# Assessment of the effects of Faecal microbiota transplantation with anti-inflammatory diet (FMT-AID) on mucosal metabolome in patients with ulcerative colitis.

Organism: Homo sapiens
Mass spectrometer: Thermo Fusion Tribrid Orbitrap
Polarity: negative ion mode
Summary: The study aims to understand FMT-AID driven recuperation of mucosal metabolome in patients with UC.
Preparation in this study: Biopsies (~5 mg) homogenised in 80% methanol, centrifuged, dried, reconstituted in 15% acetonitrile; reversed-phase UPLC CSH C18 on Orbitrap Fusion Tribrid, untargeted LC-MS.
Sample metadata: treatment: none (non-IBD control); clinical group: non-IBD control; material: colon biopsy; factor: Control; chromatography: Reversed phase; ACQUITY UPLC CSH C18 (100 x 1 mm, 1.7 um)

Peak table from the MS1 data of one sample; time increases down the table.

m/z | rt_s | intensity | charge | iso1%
246.0471 | 71 | 3.9e4 | - | -
587.0205 | 71 | 3.3e4 | - | -
306.9400 | 71 | 3.1e4 | - | -
231.0281 | 73 | 1.4e5 | - | -
230.0157 | 73 | 1.1e5 | - | -
443.8133 | 73 | 7.0e4 | - | -
319.0445 | 73 | 5.4e4 | - | -
521.0585 | 73 | 4.6e4 | - | -
539.9821 | 73 | 4.6e4 | - | -
680.0538 | 73 | 4.5e4 | - | -
282.9998 | 73 | 4.1e4 | - | -
126.9803 | 73 | 3.7e4 | - | -
198.8934 | 73 | 3.2e4 | - | -
394.9926 | 73 | 2.6e4 | - | -
448.0876 | 74 | 2.8e5 | 1 | 18
287.9587 | 74 | 2.7e5 | - | -
259.0151 | 74 | 2.6e5 | - | -
199.0012 | 74 | 2.0e5 | - | -
259.0312 | 74 | 1.0e5 | - | -
298.9113 | 74 | 7.4e4 | - | -
459.0324 | 74 | 6.4e4 | - | -
386.9278 | 74 | 5.7e4 | - | -
505.0744 | 74 | 5.7e4 | - | -
434.8656 | 74 | 5.3e4 | - | -
283.8353 | 74 | 4.3e4 | - | -
490.0469 | 74 | 3.8e4 | - | -
176.9398 | 74 | 3.7e4 | - | -
217.8836 | 74 | 3.5e4 | - | -
267.9719 | 74 | 3.4e4 | - | -
392.0072 | 74 | 2.8e4 | - | -
470.0485 | 74 | 2.4e4 | - | -
477.9631 | 74 | 2.2e4 | - | -
429.0218 | 76 | 2.9e5 | - | -
215.8866 | 76 | 2.5e5 | - | -
381.8128 | 76 | 2.0e5 | - | -
161.0264 | 76 | 1.9e5 | - | -
243.9687 | 76 | 1.5e5 | - | -
208.9836 | 76 | 1.5e5 | - | -
126.9983 | 76 | 1.3e5 | - | -
146.9832 | 76 | 1.2e5 | - | -
114.0246 | 76 | 1.0e5 | - | -
566.1081 | 76 | 9.6e4 | - | -
296.9791 | 76 | 9.5e4 | - | -
307.0488 | 76 | 7.8e4 | - | -
194.9875 | 76 | 7.8e4 | - | -
194.9014 | 76 | 7.7e4 | - | -
305.0330 | 76 | 7.3e4 | - | -
292.9648 | 76 | 7.3e4 | - | -
610.1411 | 76 | 6.6e4 | - | -
275.8905 | 76 | 6.3e4 | - | -
383.8100 | 76 | 6.2e4 | - | -
456.9262 | 76 | 5.5e4 | - | -
250.9734 | 76 | 5.3e4 | - | -
438.9827 | 76 | 5.3e4 | - | -
399.0113 | 76 | 5.3e4 | - | -
197.7981 | 76 | 4.9e4 | - | -
345.9645 | 76 | 4.8e4 | - | -
326.9805 | 76 | 4.5e4 | - | -
639.0136 | 76 | 4.5e4 | - | -
605.8668 | 76 | 4.3e4 | - | -
268.8711 | 76 | 4.3e4 | - | -
134.8967 | 76 | 4.2e4 | - | -
447.0325 | 76 | 4.2e4 | - | -
715.0087 | 76 | 3.7e4 | - | -
532.8430 | 76 | 3.6e4 | - | -
369.0004 | 76 | 3.4e4 | - | -
190.9522 | 76 | 3.3e4 | - | -
366.9612 | 76 | 3.3e4 | - | -
347.9117 | 76 | 2.8e4 | - | -
134.9505 | 76 | 2.7e4 | - | -
198.9179 | 78 | 2.5e5 | - | -
132.9005 | 78 | 2.1e5 | - | -
444.0342 | 78 | 1.8e5 | - | -
160.9412 | 78 | 1.3e5 | - | -
336.8884 | 78 | 8.3e4 | - | -
502.0320 | 78 | 6.0e4 | - | -
96.9717 | 78 | 5.3e4 | - | -
546.0650 | 78 | 5.2e4 | - | -
446.8213 | 78 | 4.6e4 | - | -
542.0116 | 78 | 4.6e4 | - | -
484.9049 | 78 | 4.4e4 | - | -
288.8397 | 78 | 4.3e4 | - | -
171.9471 | 78 | 4.2e4 | - | -
446.9490 | 78 | 4.1e4 | - | -
259.0335 | 78 | 3.8e4 | - | -
543.8663 | 78 | 3.8e4 | - | -
290.9458 | 78 | 3.5e4 | - | -
426.0368 | 78 | 3.5e4 | - | -
137.8919 | 80 | 1.5e5 | - | -
209.8087 | 80 | 1.4e5 | - | -
207.8115 | 80 | 1.2e5 | - | -
208.9625 | 80 | 1.1e5 | - | -
286.8442 | 80 | 7.0e4 | - | -
211.8059 | 80 | 6.8e4 | - | -
396.8886 | 80 | 5.9e4 | - | -
224.8398 | 80 | 4.5e4 | - | -
384.8212 | 80 | 4.3e4 | - | -
138.8901 | 80 | 4.0e4 | - | -
606.0888 | 80 | 3.2e4 | - | -
365.8179 | 80 | 2.9e4 | - | -
